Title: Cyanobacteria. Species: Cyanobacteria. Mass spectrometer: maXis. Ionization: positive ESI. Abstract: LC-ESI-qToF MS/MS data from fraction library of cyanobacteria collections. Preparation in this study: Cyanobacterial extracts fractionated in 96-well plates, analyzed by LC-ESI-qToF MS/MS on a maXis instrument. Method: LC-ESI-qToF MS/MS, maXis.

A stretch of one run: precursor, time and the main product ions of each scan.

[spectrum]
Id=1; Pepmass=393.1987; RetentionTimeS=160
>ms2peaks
149.024/999
157.003/382
172.923/367
278.004/343
290.073/297
294.116/406
310.164/281
311.171/335
314.920/312
315.970/382
326.261/297
334.995/289
349.063/320
353.214/367
365.918/398
390.228/297
391.275/195

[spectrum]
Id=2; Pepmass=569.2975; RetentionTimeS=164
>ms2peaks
107.972/999
237.933/744
318.916/862
422.886/881
461.845/842
471.025/744
473.914/803
480.927/803
485.696/705
536.985/725
567.208/588

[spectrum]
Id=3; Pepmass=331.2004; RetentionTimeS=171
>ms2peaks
128.948/464
132.986/443
143.058/381
149.065/598
174.898/309
179.002/433
184.867/484
225.061/474
244.121/422
253.157/525
256.990/371
261.134/433
262.912/361
265.092/577
278.737/566
305.897/422
312.232/433
313.157/515
322.215/515
322.873/566
329.081/412
329.153/422
329.188/999
329.247/381

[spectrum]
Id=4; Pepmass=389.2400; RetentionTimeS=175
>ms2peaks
121.032/999
133.089/749
135.963/936
149.019/764
167.037/671
174.124/608
197.978/624
234.898/624
268.994/842
290.894/577
323.342/546
334.795/889
342.938/546
345.082/624
351.111/562
352.967/780
387.153/640
387.223/858

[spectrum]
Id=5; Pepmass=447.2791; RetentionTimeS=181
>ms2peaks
136.976/810
178.901/792
209.086/827
222.914/792
231.913/689
332.908/999
391.200/827
401.241/637
407.094/689
408.967/896
445.222/637
445.263/861
445.314/775

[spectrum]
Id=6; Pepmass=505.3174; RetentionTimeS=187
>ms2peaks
207.951/879
234.174/819
263.113/799
279.946/699
352.998/999
364.846/879
375.123/759
378.937/979
404.882/799
415.842/799
437.302/979
465.141/759
499.058/879
503.326/959

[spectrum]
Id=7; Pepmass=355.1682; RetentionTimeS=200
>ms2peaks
159.064/55
171.096/68
189.086/999
190.091/173
207.095/82
214.186/61
215.078/55
215.119/61
219.092/62
227.144/82
237.093/65
242.112/71
262.868/64
311.105/76
321.167/55
349.219/53
353.110/62
353.203/56

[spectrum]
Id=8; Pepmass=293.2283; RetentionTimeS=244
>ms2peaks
98.060/74
114.075/76
134.150/79
140.109/95
140.919/100
142.124/111
156.991/77
158.961/99
160.133/999
181.156/76
193.016/107
228.846/93
229.997/88
231.993/81
236.923/77
241.098/81
247.092/77
249.117/85
250.113/79
250.154/97
250.939/85
253.014/74
253.926/79
273.219/222
275.983/77
290.276/77
291.191/77
291.228/113

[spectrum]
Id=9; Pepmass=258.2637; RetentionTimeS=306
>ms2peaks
130.078/608
135.116/797
178.909/507
179.024/724
187.980/521
189.162/738
196.920/492
197.919/550
214.921/724
215.140/637
218.901/565
244.004/681
254.716/565
256.137/521
256.203/898
256.269/999
256.303/883

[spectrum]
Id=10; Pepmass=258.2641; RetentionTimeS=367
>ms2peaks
125.100/892
142.124/714
149.028/660
157.103/749
167.143/731
172.145/946
175.034/910
187.057/714
190.164/660
195.125/928
197.984/999
216.926/821
217.080/892
220.039/874
234.909/642
236.905/624
239.144/821
240.014/768
240.267/660
256.260/660
256.300/607

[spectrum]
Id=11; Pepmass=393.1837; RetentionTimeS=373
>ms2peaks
149.021/999
150.022/467
160.978/430
167.033/924
195.128/457
197.201/439
226.983/420
233.928/457
243.073/532
249.183/420
259.963/541
270.981/523
281.795/420
282.914/439
289.178/420
296.890/448
302.921/420
310.851/439
327.931/812
351.160/663
353.055/476
353.918/457
358.228/448
360.681/448
367.168/709
388.051/420
391.206/812
391.272/738

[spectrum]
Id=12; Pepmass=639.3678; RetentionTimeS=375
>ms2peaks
226.945/644
259.122/565
270.975/486
286.919/683
365.135/592
369.127/486
418.383/500
440.793/526
444.842/670
456.969/486
469.867/736
482.245/605
486.869/460
534.779/500
557.307/670
568.833/500
570.339/605
570.795/473
579.121/579
592.859/526
594.891/460
607.371/670
615.342/592
633.637/460
635.431/592
635.466/999

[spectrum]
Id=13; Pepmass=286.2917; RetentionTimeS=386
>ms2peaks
61.072/685
103.074/585
113.128/628
141.958/742
143.151/585
146.121/500
160.986/714
207.172/657
216.921/543
217.060/671
219.058/757
220.928/500
226.948/500
227.905/585
241.046/785
244.142/599
266.288/571
278.113/742
284.186/785
284.294/999
284.329/928

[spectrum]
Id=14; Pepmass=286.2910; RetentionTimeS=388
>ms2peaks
90.974/814
103.078/740
135.006/999
137.926/869
144.104/722
157.049/759
164.078/666
164.984/869
179.942/759
197.071/740
227.158/722
244.964/740
246.936/722
265.124/684
268.263/963
279.127/722
284.292/963

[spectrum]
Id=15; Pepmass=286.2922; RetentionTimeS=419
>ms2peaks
111.112/344
121.102/319
127.997/517
171.869/370
185.006/422
202.131/396
220.028/336
220.936/396
241.247/474
242.850/336
242.940/396
243.226/370
268.123/387
269.140/362
284.246/508
284.292/577
284.327/999

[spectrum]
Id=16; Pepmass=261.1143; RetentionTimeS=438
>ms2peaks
99.093/636
133.982/727
191.956/672
199.160/636
220.055/636
249.140/799
259.077/599
259.111/999
259.167/636
259.287/836

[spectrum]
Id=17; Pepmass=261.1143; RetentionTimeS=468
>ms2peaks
137.097/531
158.934/458
213.094/552
225.120/500
242.110/416
242.869/427
248.132/562
259.042/385
259.077/687
259.119/999
259.189/448
259.281/989

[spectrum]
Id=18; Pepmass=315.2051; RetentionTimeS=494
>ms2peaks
163.195/342
172.007/251
225.156/257
226.939/214
237.884/262
246.943/208
250.080/262
253.994/198
270.926/294
275.838/198
313.162/257
313.212/999

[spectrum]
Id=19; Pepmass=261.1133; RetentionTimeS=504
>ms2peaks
138.961/475
183.038/646
214.150/548
219.047/439
245.057/597
259.097/573
259.124/999
259.287/414

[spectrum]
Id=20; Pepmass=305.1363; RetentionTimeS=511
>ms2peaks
107.963/500
129.053/585
137.133/542
143.910/556
150.933/542
172.094/628
179.068/685
235.915/500
237.866/514
241.195/514
243.919/642
260.030/628
283.962/799
289.106/656
303.103/999

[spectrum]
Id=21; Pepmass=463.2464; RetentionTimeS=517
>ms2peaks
157.082/605
210.117/689
283.192/689
288.923/999
315.166/549
349.282/647
393.206/591
401.153/717
460.804/774
461.193/647

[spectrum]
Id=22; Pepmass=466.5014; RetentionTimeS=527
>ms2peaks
169.079/479
176.936/420
217.099/469
221.137/410
226.950/400
233.130/390
242.287/360
243.137/400
243.292/370
262.929/709
265.961/390
294.931/510
304.102/489
327.936/360
332.954/370
362.927/400
382.842/620
446.306/450
463.291/430
463.779/999
464.197/370
464.275/450
464.307/900

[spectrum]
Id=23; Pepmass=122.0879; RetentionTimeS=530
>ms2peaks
76.073/138
94.066/123
102.884/126
103.956/109
106.068/153
107.073/999

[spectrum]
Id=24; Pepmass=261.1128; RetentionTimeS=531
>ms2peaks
98.972/752
132.986/654
188.018/506
194.937/469
201.877/530
258.297/666
259.078/999
259.118/765
259.284/592

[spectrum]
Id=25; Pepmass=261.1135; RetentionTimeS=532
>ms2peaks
135.002/224
191.064/268
220.930/282
233.874/311
236.009/347
238.941/340
250.114/268
257.095/999
257.165/333
257.239/290
258.105/261
258.284/347
259.082/760
259.110/268
259.223/232
259.279/500

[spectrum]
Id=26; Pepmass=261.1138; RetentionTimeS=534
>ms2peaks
127.886/937
158.083/856
177.948/734
184.914/795
186.087/999
192.099/856
218.888/999
243.092/999
258.274/856
259.074/856
259.177/693

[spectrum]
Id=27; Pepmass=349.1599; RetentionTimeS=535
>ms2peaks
147.113/724
160.136/775
218.181/654
229.102/706
251.036/638
281.902/706
308.866/603
309.205/603
347.151/999

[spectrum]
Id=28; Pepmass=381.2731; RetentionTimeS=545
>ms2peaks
107.965/999
133.087/434
149.133/353
187.057/404
191.019/414
195.064/605
195.122/404
227.091/363
264.938/353
267.045/353
301.071/414
312.985/353
313.175/535
314.847/384
317.897/444
320.307/505
322.847/313
340.848/353
342.839/464
343.126/434
345.315/374

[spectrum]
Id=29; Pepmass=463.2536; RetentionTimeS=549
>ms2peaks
158.972/835
220.935/690
226.951/763
228.951/636
237.067/835
288.137/690
311.694/999
352.796/672
375.242/926
393.216/745
448.315/654
461.271/672
461.331/981

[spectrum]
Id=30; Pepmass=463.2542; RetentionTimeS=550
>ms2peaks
155.062/736
242.287/683
243.943/683
314.868/701
393.212/491
400.239/648
431.285/648
432.278/999
